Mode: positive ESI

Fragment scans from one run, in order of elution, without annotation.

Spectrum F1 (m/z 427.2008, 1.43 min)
84.0452; 4 | 95.0469; 6 | 123.0808; 5 | 166.0709; 5 | 169.0554; 4 | 175.0727; 7 | 177.0064; 8 | 200.9616; 6 | 203.0313; 7 | 203.1334; 9 | 223.0940; 26 | 224.0959; 11 | 225.0464; 5 | 225.1096; 100 | 227.0900; 16 | 227.1159; 5 | 242.0688; 6 | 247.1303; 7 | 251.0833; 5 | 265.1442; 85 | 296.1015; 6 | 301.0552; 4 | 343.1553; 4 | 354.1547; 6 | 355.0385; 7 | 359.1237; 4 | 368.9680; 8 | 384.9903; 5

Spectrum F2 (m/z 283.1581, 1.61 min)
84.9580; 39 | 87.0429; 57 | 89.0620; 100 | 133.0673; 28 | 133.0845; 38 | 151.0331; 49 | 154.0550; 37 | 156.0977; 25 | 163.1146; 34 | 183.1082; 28 | 195.1006; 26 | 199.0622; 29 | 223.0835; 30 | 223.1164; 42 | 239.0587; 53 | 239.1454; 29 | 242.0653; 33 | 247.1300; 29 | 248.1396; 38 | 255.0245; 28 | 255.0857; 30 | 259.0352; 33 | 265.0978; 41 | 265.1500; 43 | 266.0613; 24 | 267.1541; 26 | 273.0496; 26 | 281.1375; 45

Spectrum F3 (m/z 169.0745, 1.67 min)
93.0342; 4 | 94.0393; 4 | 106.0697; 4 | 109.0319; 8 | 111.0108; 3 | 123.0774; 3 | 125.0423; 4 | 125.0602; 9 | 125.9848; 5 | 126.0312; 37 | 127.0352; 4 | 136.9906; 3 | 141.0554; 100 | 141.0953; 6 | 142.0273; 3 | 142.0592; 6 | 149.9641; 3 | 150.0539; 3 | 151.0403; 4 | 151.0996; 3 | 154.0257; 12 | 165.0379; 4

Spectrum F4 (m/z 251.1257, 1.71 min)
83.0842; 4 | 111.0839; 6 | 159.0901; 8 | 172.0836; 4 | 175.0434; 6 | 178.9882; 4 | 191.0244; 3 | 197.1194; 4 | 198.9697; 5 | 206.1083; 4 | 207.0188; 4 | 212.0726; 5 | 223.9961; 4 | 233.0722; 5 | 243.1022; 6 | 249.0777; 4 | 251.1265; 100

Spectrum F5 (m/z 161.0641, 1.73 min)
113.0290; 9 | 113.9661; 9 | 114.0923; 9 | 135.0530; 8 | 137.0145; 9 | 137.0389; 8 | 138.0466; 13 | 143.0932; 6 | 148.0541; 19 | 159.0538; 9 | 161.0653; 100

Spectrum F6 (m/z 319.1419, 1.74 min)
137.0655; 45 | 142.0870; 47 | 161.0611; 53 | 185.0482; 31 | 188.0484; 41 | 189.0412; 45 | 207.0972; 33 | 210.0652; 84 | 214.0706; 47 | 218.9254; 55 | 225.0080; 37 | 229.0763; 61 | 236.0320; 53 | 242.0754; 59 | 251.0208; 51 | 261.1197; 73 | 273.1076; 45 | 299.1430; 43 | 303.1401; 35 | 306.9846; 41 | 310.0981; 55 | 317.1600; 100

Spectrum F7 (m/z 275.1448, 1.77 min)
97.0252; 8 | 99.0424; 6 | 105.0730; 11 | 161.0930; 8 | 178.0791; 5 | 180.1437; 5 | 191.0171; 6 | 207.1360; 6 | 216.0731; 7 | 221.0786; 6 | 230.1362; 5 | 256.1474; 6 | 258.0612; 7 | 258.1797; 5 | 259.0660; 6 | 275.1457; 100

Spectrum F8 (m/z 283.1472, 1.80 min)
86.0578; 10 | 89.0578; 9 | 114.0583; 7 | 122.0648; 10 | 125.0556; 8 | 134.0302; 7 | 137.0607; 7 | 160.0842; 8 | 170.0931; 6 | 172.0870; 7 | 177.0923; 7 | 180.1132; 8 | 187.0742; 6 | 188.0825; 10 | 193.0809; 7 | 193.1230; 8 | 198.1012; 7 | 215.0264; 8 | 218.1096; 9 | 235.0475; 7 | 240.1509; 9 | 247.0520; 6 | 249.0641; 9 | 255.0559; 11 | 262.0396; 9 | 265.1195; 6 | 281.1259; 7 | 283.1504; 100

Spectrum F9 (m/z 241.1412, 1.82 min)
81.0341; 9 | 97.0704; 5 | 104.0610; 8 | 110.0988; 6 | 125.0618; 8 | 136.9819; 8 | 138.0681; 11 | 143.0005; 10 | 147.0463; 10 | 149.1053; 12 | 153.0526; 8 | 153.0900; 11 | 156.0466; 7 | 167.1067; 6 | 171.0317; 9 | 177.0879; 9 | 177.1138; 8 | 179.1108; 5 | 181.1005; 9 | 197.0500; 9 | 207.1371; 9 | 217.0565; 15 | 219.0622; 5 | 222.0689; 7 | 223.0960; 8 | 226.0868; 7 | 235.0515; 10 | 241.1426; 100

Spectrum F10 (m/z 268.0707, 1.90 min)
99.0418; 40 | 119.0836; 42 | 123.0427; 47 | 124.9854; 44 | 137.0646; 60 | 163.0744; 44 | 163.1162; 53 | 165.0926; 47 | 167.0652; 51 | 175.0907; 67 | 176.1164; 56 | 190.0899; 47 | 193.0838; 40 | 206.0847; 40 | 207.0617; 45 | 211.1160; 51 | 221.0105; 44 | 223.1348; 45 | 225.0665; 44 | 231.1003; 49 | 233.1532; 42 | 247.1411; 47 | 249.1182; 53 | 249.8930; 67 | 251.0895; 55 | 251.1228; 100 | 251.1639; 58 | 258.0887; 40

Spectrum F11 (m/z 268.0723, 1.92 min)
103.0738; 42 | 109.0618; 50 | 121.0640; 46 | 123.0792; 54 | 127.0017; 58 | 131.0854; 42 | 133.0421; 50 | 142.0513; 38 | 152.0204; 42 | 153.0791; 46 | 159.0422; 42 | 179.1012; 46 | 185.0455; 37 | 190.0661; 63 | 202.0690; 38 | 204.0967; 42 | 205.0064; 48 | 205.0547; 44 | 207.0498; 37 | 209.0779; 54 | 235.0902; 44 | 240.8875; 38 | 243.0991; 73 | 246.9171; 48 | 249.1230; 100 | 250.0786; 38 | 251.1312; 92 | 268.0719; 100

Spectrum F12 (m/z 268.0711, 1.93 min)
99.0439; 53 | 103.0791; 71 | 121.0686; 49 | 121.1050; 49 | 123.0799; 49 | 125.0590; 40 | 133.0373; 56 | 137.0612; 42 | 146.9709; 47 | 147.0829; 44 | 157.0977; 53 | 159.1146; 73 | 173.0980; 64 | 174.0186; 44 | 179.1073; 67 | 197.0597; 60 | 199.0578; 49 | 207.1033; 91 | 218.0796; 58 | 227.1113; 78 | 232.0633; 100 | 233.1132; 67 | 241.1417; 36 | 249.0708; 56 | 251.2040; 56 | 259.1803; 56 | 263.0399; 44 | 263.0732; 47

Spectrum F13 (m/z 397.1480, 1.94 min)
125.0591; 3 | 134.0936; 3 | 163.0722; 4 | 170.0524; 3 | 177.0967; 2 | 179.0581; 3 | 184.0756; 2 | 185.0856; 3 | 193.0813; 2 | 209.0775; 16 | 210.0770; 4 | 220.0597; 2 | 223.1050; 2 | 234.0992; 3 | 235.0921; 7 | 240.1547; 2 | 243.0775; 2 | 259.0617; 3 | 278.1340; 2 | 331.1182; 2 | 348.1176; 3 | 350.1313; 2 | 352.1759; 2 | 373.8731; 4 | 387.1257; 2 | 390.7120; 3 | 395.1796; 3 | 397.1496; 100

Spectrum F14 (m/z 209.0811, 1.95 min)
89.0603; 5 | 95.0529; 8 | 99.0392; 10 | 115.0473; 5 | 121.0677; 4 | 127.0653; 4 | 135.0473; 3 | 135.0800; 3 | 136.0502; 6 | 141.0868; 3 | 141.0980; 4 | 143.1037; 4 | 145.0976; 5 | 150.1427; 4 | 151.0519; 6 | 151.0818; 5 | 162.0557; 5 | 164.0641; 5 | 165.0563; 3 | 166.0658; 8 | 169.1187; 4 | 178.0607; 17 | 179.0323; 8 | 188.9784; 6 | 193.1133; 4 | 194.0583; 7 | 200.0010; 4 | 209.0775; 100

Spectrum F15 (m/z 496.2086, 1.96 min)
115.0392; 7 | 133.0501; 9 | 153.0537; 13 | 154.0436; 6 | 154.0547; 5 | 170.0603; 7 | 185.0810; 100 | 186.0849; 11 | 197.0810; 10 | 209.0778; 15 | 227.0900; 19 | 237.1073; 6 | 241.1376; 9 | 251.1259; 26 | 267.1197; 8 | 279.1246; 10 | 281.1064; 10 | 281.1271; 12 | 282.0982; 8 | 283.1505; 6 | 297.1335; 6 | 298.0353; 6 | 299.1113; 14 | 307.1037; 8 | 309.1339; 8 | 311.1077; 8 | 317.1194; 7 | 453.1336; 11

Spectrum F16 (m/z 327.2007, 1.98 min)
89.0580; 54 | 133.0853; 65 | 161.0939; 12 | 163.0027; 9 | 167.0677; 8 | 168.0753; 8 | 170.0576; 8 | 170.0871; 10 | 173.1008; 10 | 177.1095; 19 | 181.0438; 9 | 191.0373; 9 | 195.1278; 10 | 211.0636; 12 | 212.0667; 8 | 221.1372; 12 | 233.0488; 9 | 234.0529; 10 | 259.0725; 12 | 259.8961; 10 | 268.0727; 40 | 269.0720; 9 | 275.0978; 11 | 277.0742; 10 | 283.1629; 11 | 307.1506; 15 | 325.1662; 40 | 327.2042; 100

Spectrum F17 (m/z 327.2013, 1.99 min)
84.0825; 11 | 89.0590; 92 | 127.1151; 9 | 133.0852; 94 | 135.0052; 12 | 145.0152; 12 | 176.0387; 10 | 177.1139; 17 | 179.0907; 8 | 181.1225; 9 | 184.1622; 9 | 190.0538; 8 | 194.0653; 13 | 196.0582; 10 | 196.1342; 10 | 197.0791; 8 | 205.1279; 8 | 207.1022; 8 | 223.0507; 8 | 239.0139; 9 | 268.0693; 37 | 277.0754; 25 | 290.1004; 9 | 299.0351; 12 | 308.1600; 13 | 323.0505; 9 | 325.1612; 27 | 327.2003; 100

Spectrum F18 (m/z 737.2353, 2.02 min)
185.0812; 29 | 186.0787; 5 | 189.0033; 5 | 202.0513; 3 | 229.0555; 4 | 231.0080; 4 | 267.0138; 4 | 268.0711; 5 | 273.0374; 3 | 281.0997; 4 | 305.0505; 3 | 315.1016; 4 | 317.1326; 3 | 333.0433; 3 | 351.1031; 13 | 403.0916; 10 | 406.1297; 4 | 433.1378; 3 | 498.1507; 100 | 498.6555; 63 | 499.1515; 42 | 499.6554; 5 | 501.1660; 14 | 502.1620; 3 | 517.1270; 24 | 535.1282; 5 | 536.1301; 3 | 737.2445; 4

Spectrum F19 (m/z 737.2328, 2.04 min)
153.0564; 10 | 178.0654; 9 | 180.0323; 9 | 185.0841; 30 | 207.0777; 6 | 238.0613; 7 | 249.0274; 8 | 250.0848; 6 | 259.0658; 8 | 269.0692; 7 | 285.0381; 7 | 301.0678; 9 | 314.0680; 8 | 330.1572; 8 | 351.1046; 12 | 373.1208; 11 | 442.1787; 9 | 453.1283; 9 | 456.1724; 6 | 498.1499; 100 | 498.6560; 59 | 499.1573; 14 | 501.1292; 9 | 501.1632; 15 | 506.1492; 7 | 517.1301; 10 | 518.1346; 7 | 703.4111; 8

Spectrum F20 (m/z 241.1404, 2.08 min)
91.0554; 3 | 99.0464; 4 | 101.0618; 5 | 102.0919; 5 | 107.0467; 3 | 109.0696; 3 | 119.0937; 4 | 135.0808; 4 | 136.0804; 5 | 137.0547; 4 | 154.0824; 3 | 155.0755; 4 | 158.0882; 5 | 159.0720; 3 | 159.1157; 3 | 165.0829; 4 | 175.1102; 3 | 177.0562; 8 | 177.0878; 3 | 181.0823; 4 | 183.1380; 5 | 195.1328; 4 | 199.0626; 3 | 206.0550; 3 | 207.1411; 14 | 223.1473; 7 | 225.1096; 4 | 241.1429; 100

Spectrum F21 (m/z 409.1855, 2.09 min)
148.0612; 3 | 157.0818; 4 | 163.0360; 4 | 165.0500; 2 | 166.0728; 3 | 183.0742; 4 | 197.0441; 3 | 205.0833; 3 | 209.0736; 9 | 219.0236; 3 | 220.0558; 3 | 223.0967; 9 | 225.0444; 4 | 241.1407; 6 | 267.1212; 3 | 276.1502; 3 | 278.1673; 4 | 307.1734; 3 | 336.6531; 3 | 337.0656; 3 | 342.6863; 3 | 365.1562; 6 | 368.2273; 4 | 391.1874; 13 | 391.2898; 3 | 395.1583; 3 | 407.2074; 4 | 409.1877; 100

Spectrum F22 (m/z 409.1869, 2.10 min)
118.0498; 2 | 169.0303; 2 | 171.0295; 2 | 179.0717; 2 | 197.1032; 2 | 205.0811; 4 | 209.0773; 8 | 213.1092; 4 | 221.0803; 5 | 222.0840; 3 | 224.0893; 2 | 229.0764; 3 | 229.1124; 2 | 237.1149; 4 | 241.1412; 4 | 243.0527; 3 | 247.1361; 3 | 261.0626; 3 | 267.0961; 3 | 280.1187; 3 | 295.0948; 6 | 299.0816; 2 | 315.1353; 4 | 348.1111; 2 | 391.1942; 22 | 392.1930; 5 | 407.1925; 3 | 409.1853; 100

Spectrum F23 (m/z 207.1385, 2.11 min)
81.0438; 12 | 98.9711; 9 | 120.0892; 11 | 123.1153; 8 | 125.0953; 23 | 141.0874; 9 | 147.0809; 11 | 147.1106; 8 | 149.0990; 19 | 151.0764; 8 | 153.0486; 10 | 153.9558; 8 | 155.9778; 8 | 160.0562; 8 | 163.0760; 8 | 163.1171; 10 | 165.0903; 8 | 167.1316; 11 | 170.1741; 8 | 178.9926; 10 | 179.1054; 9 | 183.0802; 12 | 187.0819; 9 | 192.0331; 10 | 192.0812; 13 | 193.0470; 13 | 195.1914; 16 | 207.1396; 100

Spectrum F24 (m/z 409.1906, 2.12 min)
122.0293; 3 | 123.0872; 4 | 159.0001; 3 | 171.0300; 2 | 210.0895; 4 | 217.0898; 3 | 219.1120; 3 | 221.0784; 4 | 223.0922; 6 | 225.1098; 3 | 239.1338; 3 | 241.1597; 3 | 242.0086; 3 | 251.1260; 4 | 261.0724; 4 | 267.0508; 3 | 278.1537; 7 | 281.1428; 3 | 289.1089; 3 | 299.1048; 3 | 301.1785; 3 | 367.2371; 3 | 375.1372; 3 | 391.1936; 21 | 392.1844; 5 | 402.1517; 3 | 407.1840; 5 | 409.1947; 100

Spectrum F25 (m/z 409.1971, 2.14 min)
139.0919; 2 | 151.0393; 2 | 153.0695; 2 | 177.0953; 2 | 193.0844; 2 | 193.1575; 2 | 209.0783; 6 | 209.1555; 2 | 211.0949; 2 | 224.0832; 2 | 225.1104; 5 | 226.1118; 4 | 239.1366; 3 | 243.0902; 2 | 250.7969; 3 | 253.1034; 2 | 278.1577; 3 | 293.1497; 2 | 307.0907; 2 | 343.1201; 2 | 347.1721; 3 | 363.1061; 2 | 365.1238; 2 | 380.1419; 2 | 391.1922; 25 | 392.1981; 2 | 407.1858; 12 | 409.1933; 100

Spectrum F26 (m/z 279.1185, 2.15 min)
100.0862; 4 | 107.0858; 6 | 125.0200; 4 | 125.9694; 6 | 136.0660; 7 | 137.0979; 6 | 143.0829; 4 | 147.1176; 4 | 151.0748; 4 | 153.0444; 5 | 171.1030; 5 | 171.1259; 4 | 173.1015; 7 | 177.0526; 10 | 214.0817; 5 | 219.0588; 4 | 224.1406; 6 | 231.0861; 7 | 243.1550; 9 | 247.1144; 4 | 248.0556; 4 | 250.1460; 4 | 258.0406; 4 | 258.1458; 8 | 260.1629; 5 | 261.1209; 6 | 279.1180; 100

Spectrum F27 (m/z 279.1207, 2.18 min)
99.0442; 7 | 112.0848; 6 | 123.0845; 7 | 131.0453; 7 | 143.1082; 10 | 160.0904; 7 | 174.0641; 12 | 176.0551; 9 | 181.1187; 7 | 185.0746; 7 | 186.0825; 7 | 189.1241; 6 | 194.1356; 8 | 202.0843; 10 | 213.1093; 6 | 217.0683; 9 | 221.0771; 7 | 222.0836; 8 | 223.0905; 7 | 226.1583; 7 | 230.0576; 9 | 231.1154; 7 | 243.1290; 9 | 243.1640; 7 | 248.1588; 7 | 253.9942; 8 | 265.1099; 8 | 279.1217; 100

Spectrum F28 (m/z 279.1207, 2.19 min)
111.0667; 5 | 123.0400; 6 | 139.1138; 6 | 141.0894; 8 | 143.1078; 8 | 152.0439; 5 | 153.0504; 6 | 155.0822; 4 | 157.0385; 5 | 159.0699; 8 | 166.0956; 6 | 173.0957; 8 | 176.0670; 4 | 185.0735; 6 | 187.0720; 6 | 189.1343; 5 | 190.0496; 8 | 206.0542; 6 | 209.0839; 4 | 225.1374; 7 | 227.0856; 6 | 233.0671; 4 | 235.0927; 6 | 247.0838; 4 | 262.1411; 7 | 269.1187; 6 | 277.1027; 6 | 279.1221; 100

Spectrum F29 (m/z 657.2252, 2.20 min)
79.0587; 4 | 87.0581; 3 | 131.0860; 4 | 156.0124; 46 | 173.1330; 7 | 187.0637; 4 | 245.0895; 4 | 245.1540; 4 | 267.1201; 4 | 269.0728; 4 | 269.1435; 5 | 271.0332; 100 | 271.0713; 3 | 272.0386; 15 | 273.0222; 4 | 274.0297; 8 | 274.1723; 4 | 354.2191; 4 | 355.0758; 4 | 385.1778; 5 | 395.2068; 5 | 410.2036; 4 | 413.2410; 3 | 499.3032; 4 | 501.1652; 3 | 532.5914; 4 | 641.7266; 4 | 653.7357; 3

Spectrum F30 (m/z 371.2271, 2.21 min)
89.0612; 83 | 103.0399; 6 | 123.0787; 8 | 130.0971; 7 | 131.0698; 8 | 132.1002; 6 | 133.0868; 66 | 134.0899; 6 | 161.1231; 8 | 173.1299; 7 | 175.0672; 6 | 175.0959; 7 | 176.0991; 7 | 177.1104; 60 | 199.1121; 8 | 204.1018; 6 | 215.1004; 7 | 221.1393; 15 | 222.0716; 7 | 239.1526; 6 | 241.1356; 6 | 246.0591; 8 | 265.1669; 10 | 328.6540; 6 | 347.9952; 6 | 369.1518; 18 | 369.2216; 19 | 371.2232; 100

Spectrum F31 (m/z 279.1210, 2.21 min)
98.0651; 7 | 99.0456; 6 | 107.0867; 5 | 109.1020; 4 | 122.0976; 5 | 123.0469; 4 | 125.0992; 5 | 127.0738; 6 | 134.0605; 7 | 149.9972; 3 | 152.0759; 4 | 158.9866; 4 | 159.0694; 3 | 170.9951; 7 | 191.0717; 7 | 191.1018; 4 | 203.0648; 8 | 209.0473; 4 | 221.0860; 4 | 222.0854; 5 | 233.1003; 5 | 247.0813; 3 | 251.1359; 5 | 260.0622; 6 | 261.1049; 6 | 261.1328; 4 | 272.1364; 5 | 279.1202; 100

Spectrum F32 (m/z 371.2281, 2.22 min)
87.0448; 5 | 89.0593; 70 | 109.0654; 8 | 115.0598; 4 | 131.0690; 8 | 133.0848; 50 | 134.1076; 5 | 141.0864; 4 | 165.0974; 4 | 177.1131; 52 | 178.1168; 5 | 189.1182; 5 | 194.1216; 4 | 205.0902; 5 | 207.1409; 4 | 221.0174; 4 | 221.1405; 18 | 227.0365; 5 | 232.0925; 5 | 239.1535; 7 | 283.1626; 5 | 293.0350; 4 | 327.2080; 8 | 342.7643; 6 | 369.1366; 8 | 369.1901; 8 | 369.2320; 6 | 371.2294; 100

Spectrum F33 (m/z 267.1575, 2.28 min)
75.0445; 5 | 107.0838; 5 | 111.0413; 5 | 120.0225; 6 | 121.0633; 8 | 133.0722; 8 | 135.0721; 6 | 136.0869; 6 | 145.1002; 7 | 149.0881; 5 | 156.0575; 7 | 158.9985; 6 | 159.0558; 6 | 164.0925; 6 | 165.1327; 6 | 173.0942; 12 | 182.0343; 5 | 191.0148; 7 | 196.0910; 6 | 197.1346; 7 | 207.1037; 11 | 221.1708; 5 | 248.1150; 5 | 249.1170; 9 | 249.1553; 10 | 251.1721; 6 | 256.0628; 7 | 267.1540; 100

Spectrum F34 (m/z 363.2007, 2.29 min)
89.0616; 2 | 123.0362; 4 | 127.0391; 3 | 155.0738; 2 | 157.0471; 2 | 167.0262; 2 | 167.0674; 3 | 175.9936; 2 | 181.0506; 2 | 205.0963; 4 | 207.0633; 5 | 207.1081; 2 | 211.0774; 3 | 226.0517; 3 | 247.1351; 2 | 253.0788; 4 | 262.0897; 3 | 268.0591; 2 | 269.0975; 2 | 281.0884; 2 | 283.1328; 3 | 305.0912; 2 | 306.2194; 2 | 327.2099; 2 | 347.1388; 3 | 359.0598; 2 | 361.1405; 3 | 363.1995; 100

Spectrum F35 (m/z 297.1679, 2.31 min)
81.0268; 6 | 93.0716; 6 | 95.0510; 12 | 125.0523; 6 | 135.0803; 9 | 137.0557; 6 | 141.0087; 7 | 147.0817; 6 | 168.0712; 8 | 169.0810; 7 | 171.1189; 6 | 178.1121; 8 | 181.0491; 8 | 181.0681; 6 | 195.9053; 9 | 205.1208; 6 | 211.0847; 7 | 233.0810; 7 | 234.0961; 7 | 237.1128; 7 | 238.0926; 6 | 245.1575; 6 | 247.0628; 6 | 247.9170; 7 | 281.1918; 6 | 295.1136; 9 | 295.1473; 16 | 297.1716; 100

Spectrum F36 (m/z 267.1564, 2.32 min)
100.0361; 3 | 109.0668; 3 | 135.0840; 3 | 137.0611; 3 | 138.0562; 3 | 145.1030; 3 | 146.0740; 4 | 156.1068; 3 | 161.0525; 3 | 164.0720; 3 | 168.0755; 4 | 169.0805; 3 | 171.0686; 3 | 171.0839; 4 | 172.0776; 4 | 177.1121; 3 | 180.1382; 4 | 181.0867; 5 | 183.0385; 4 | 194.0854; 4 | 209.1159; 7 | 220.0876; 3 | 231.1421; 3 | 233.1604; 3 | 249.1182; 5 | 249.1452; 5 | 265.1456; 11 | 267.1580; 100

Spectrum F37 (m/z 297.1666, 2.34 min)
83.0493; 4 | 117.0388; 3 | 127.1119; 3 | 129.0881; 4 | 133.0661; 5 | 137.0601; 4 | 139.0424; 4 | 145.0475; 6 | 149.0542; 7 | 169.1011; 4 | 171.0482; 4 | 181.0517; 7 | 181.0958; 4 | 187.0717; 4 | 191.0757; 3 | 201.1669; 4 | 203.0676; 8 | 228.0834; 5 | 237.1407; 4 | 245.1250; 7 | 250.0758; 6 | 263.1312; 5 | 263.1701; 6 | 265.0612; 6 | 279.1177; 4 | 291.1396; 4 | 295.1446; 6 | 297.1665; 100

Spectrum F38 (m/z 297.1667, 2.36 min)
87.0427; 9 | 91.0482; 11 | 115.0392; 12 | 119.0584; 6 | 131.0488; 11 | 131.0825; 5 | 133.0522; 11 | 145.0561; 16 | 149.0579; 15 | 157.0674; 9 | 163.0576; 7 | 169.0492; 6 | 169.0820; 5 | 171.0552; 5 | 173.0607; 8 | 181.0529; 12 | 185.0482; 6 | 187.0736; 12 | 191.1057; 7 | 203.0698; 12 | 209.1176; 6 | 231.0415; 5 | 233.1196; 6 | 245.1175; 11 | 250.0756; 6 | 255.0387; 6 | 295.1474; 10 | 297.1681; 100

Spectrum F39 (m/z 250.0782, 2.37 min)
97.0296; 43 | 98.9729; 13 | 99.0436; 11 | 104.0118; 13 | 107.0470; 62 | 110.0134; 16 | 117.0593; 15 | 119.0893; 11 | 121.0684; 10 | 128.9847; 18 | 133.0517; 12 | 137.0246; 12 | 158.9954; 18 | 163.0514; 12 | 171.0457; 18 | 177.0107; 36 | 177.0969; 12 | 189.0063; 19 | 193.0631; 98 | 194.0902; 13 | 195.0197; 16 | 201.0068; 31 | 204.0627; 11 | 231.0160; 13 | 233.0981; 12 | 233.1613; 10 | 237.0279; 22 | 250.0810; 100

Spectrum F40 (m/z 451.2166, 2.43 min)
130.0638; 3 | 131.0850; 3 | 137.0575; 3 | 167.0635; 3 | 188.0447; 3 | 193.0632; 3 | 207.0921; 5 | 211.0951; 3 | 237.1159; 3 | 239.0880; 3 | 244.1037; 3 | 260.1511; 3 | 265.0996; 3 | 265.1411; 13 | 277.1006; 3 | 281.0791; 4 | 281.1351; 4 | 295.1099; 3 | 295.1335; 3 | 334.1301; 3 | 345.0922; 3 | 353.1518; 3 | 391.1115; 6 | 393.1615; 4 | 393.2024; 6 | 394.2084; 4 | 449.2195; 5 | 451.2134; 100

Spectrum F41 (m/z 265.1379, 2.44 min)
82.0326; 18 | 109.0612; 18 | 119.0833; 14 | 120.0798; 18 | 122.1044; 14 | 123.0452; 20 | 125.1083; 16 | 131.0516; 17 | 143.0046; 15 | 163.1051; 14 | 167.0755; 16 | 183.0686; 16 | 186.0877; 24 | 189.0894; 32 | 193.1187; 16 | 198.9911; 15 | 203.1086; 14 | 207.0590; 15 | 207.0995; 100 | 208.1024; 15 | 209.1108; 40 | 231.1333; 64 | 232.1242; 16 | 237.1570; 22 | 246.1213; 20 | 248.1420; 16 | 249.1504; 20 | 255.1426; 20

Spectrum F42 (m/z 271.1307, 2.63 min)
112.9942; 5 | 116.0760; 7 | 163.0293; 9 | 163.1029; 7 | 174.0708; 10 | 189.0445; 8 | 190.0525; 9 | 191.1447; 5 | 194.0546; 6 | 194.0840; 5 | 204.0511; 5 | 207.0538; 8 | 218.0756; 5 | 218.1025; 8 | 219.0716; 5 | 223.0438; 6 | 225.1482; 6 | 227.1042; 11 | 233.1452; 5 | 237.1792; 5 | 240.0770; 5 | 240.9965; 6 | 249.1139; 18 | 252.2086; 7 | 255.1224; 6 | 255.1593; 6 | 269.1931; 8 | 271.1319; 100

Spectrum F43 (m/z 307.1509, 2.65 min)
141.0904; 3 | 143.1074; 3 | 144.1161; 3 | 146.0771; 2 | 150.0992; 4 | 151.1110; 3 | 153.0207; 3 | 155.0089; 3 | 162.0553; 3 | 180.0634; 3 | 220.1280; 3 | 228.7585; 3 | 229.0916; 3 | 248.0771; 4 | 249.1110; 5 | 251.0796; 3 | 269.1761; 4 | 269.2062; 3 | 273.1180; 3 | 289.1424; 8 | 290.1434; 3 | 291.1682; 3 | 291.1892; 3 | 296.1303; 3 | 305.0784; 3 | 305.1359; 16 | 305.1780; 5 | 307.1530; 100

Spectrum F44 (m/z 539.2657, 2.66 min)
123.0426; 6 | 137.0638; 3 | 167.0724; 5 | 181.0485; 43 | 182.0524; 5 | 199.0594; 6 | 199.1899; 3 | 201.1192; 3 | 219.0956; 3 | 243.1586; 4 | 251.1260; 3 | 265.1365; 4 | 267.1524; 2 | 279.1219; 6 | 280.9959; 3 | 281.1387; 8 | 283.1516; 18 | 293.1399; 5 | 297.1670; 3 | 325.1050; 4 | 343.1011; 5 | 357.1210; 3 | 359.1602; 3 | 375.1044; 2 | 407.2621; 2 | 481.2601; 12 | 537.2903; 4 | 539.2662; 100

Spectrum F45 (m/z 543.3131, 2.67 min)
123.0411; 31 | 124.0449; 12 | 135.0824; 7 | 151.1287; 7 | 167.0791; 11 | 170.1182; 7 | 181.0521; 52 | 182.0516; 7 | 199.0614; 10 | 225.1056; 14 | 263.1165; 7 | 267.1389; 6 | 281.1391; 24 | 283.1496; 100 | 284.1583; 11 | 285.1082; 7 | 294.1534; 8 | 297.1672; 10 | 305.1280; 7 | 317.1031; 7 | 323.1464; 9 | 329.1132; 6 | 341.1171; 8 | 343.0970; 8 | 343.1362; 7 | 410.6669; 7 | 540.2734; 26 | 541.2748; 16

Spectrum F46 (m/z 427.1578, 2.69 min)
121.0664; 6 | 143.1038; 4 | 161.0995; 6 | 165.0887; 5 | 167.0438; 5 | 185.1110; 5 | 203.0463; 5 | 205.0411; 5 | 207.1153; 8 | 209.1114; 6 | 221.1235; 5 | 223.1219; 6 | 239.0920; 4 | 241.1420; 4 | 265.0995; 5 | 265.1421; 10 | 267.1557; 8 | 267.1843; 5 | 307.1483; 5 | 324.0960; 5 | 346.6614; 8 | 347.9553; 6 | 393.2486; 6 | 406.8528; 6 | 424.2106; 5 | 425.1605; 5 | 425.2192; 32 | 427.1563; 100

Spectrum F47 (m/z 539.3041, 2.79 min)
87.0423; 1 | 140.0480; 1 | 151.0407; 1 | 179.0697; 1 | 181.0491; 24 | 182.0519; 3 | 184.0714; 1 | 197.0825; 5 | 262.1075; 1 | 264.1581; 1 | 267.1579; 19 | 268.1617; 3 | 269.1562; 2 | 281.1341; 1 | 293.1368; 6 | 294.1361; 2 | 295.1476; 2 | 296.1528; 2 | 325.0884; 2 | 326.1000; 1 | 343.0970; 5 | 355.1254; 1 | 368.1962; 1 | 375.1483; 2 | 536.2144; 1 | 537.1962; 1 | 537.2842; 4 | 539.3032; 100

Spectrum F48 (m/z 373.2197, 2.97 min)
83.0502; 3 | 89.0586; 11 | 97.0297; 4 | 107.0871; 8 | 109.1021; 12 | 119.0854; 10 | 124.0862; 4 | 127.0741; 3 | 131.0851; 3 | 133.1019; 8 | 135.1175; 30 | 137.0941; 5 | 144.0776; 8 | 147.0435; 4 | 151.1158; 3 | 151.1456; 4 | 166.0911; 8 | 175.1500; 12 | 176.1524; 5 | 179.0702; 4 | 188.1034; 9 | 193.1593; 34 | 194.1626; 3 | 211.1307; 3 | 211.1697; 100 | 212.1731; 16 | 232.1347; 5 | 371.2103; 3

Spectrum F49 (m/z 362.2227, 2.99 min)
80.0544; 24 | 87.0428; 9 | 89.0604; 86 | 95.0121; 2 | 98.9782; 2 | 102.0692; 22 | 111.0744; 8 | 124.0809; 29 | 133.0854; 100 | 134.0883; 3 | 146.0948; 18 | 152.1062; 3 | 155.0971; 31 | 164.0904; 3 | 164.1074; 4 | 168.0015; 2 | 177.1120; 48 | 178.1153; 5 | 181.0544; 4 | 193.1257; 4 | 199.1281; 19 | 221.1367; 15 | 243.1102; 3 | 265.1462; 3 | 265.1661; 5 | 307.1907; 3 | 309.2054; 3 | 362.2273; 7

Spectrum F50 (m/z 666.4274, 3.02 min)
89.0629; 11 | 133.0822; 31 | 137.0591; 17 | 199.0549; 11 | 272.1545; 13 | 307.1525; 15 | 321.1610; 18 | 335.1790; 23 | 339.1761; 10 | 339.2095; 13 | 351.1811; 25 | 351.2222; 15 | 353.1943; 13 | 365.1534; 12 | 365.2100; 21 | 367.1758; 16 | 367.2145; 12 | 379.1679; 11 | 381.1820; 12 | 383.2054; 11 | 385.1350; 11 | 407.2000; 27 | 415.6688; 12 | 649.3616; 11 | 649.4106; 13 | 663.2603; 15 | 663.3303; 22 | 666.4317; 100

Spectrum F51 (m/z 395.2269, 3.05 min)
89.0602; 100 | 119.0869; 8 | 124.0797; 10 | 133.0878; 93 | 137.0630; 13 | 142.0952; 7 | 144.0772; 52 | 153.0857; 10 | 155.1037; 13 | 165.0838; 10 | 166.0914; 52 | 173.1245; 8 | 177.1103; 57 | 186.1144; 6 | 188.1032; 56 | 195.0937; 11 | 199.1239; 20 | 210.1166; 42 | 221.1351; 30 | 232.1290; 18 | 254.1451; 14 | 262.1549; 24 | 276.1565; 12 | 359.1762; 7 | 375.1856; 6 | 384.2281; 8 | 393.1567; 9 | 393.1943; 27
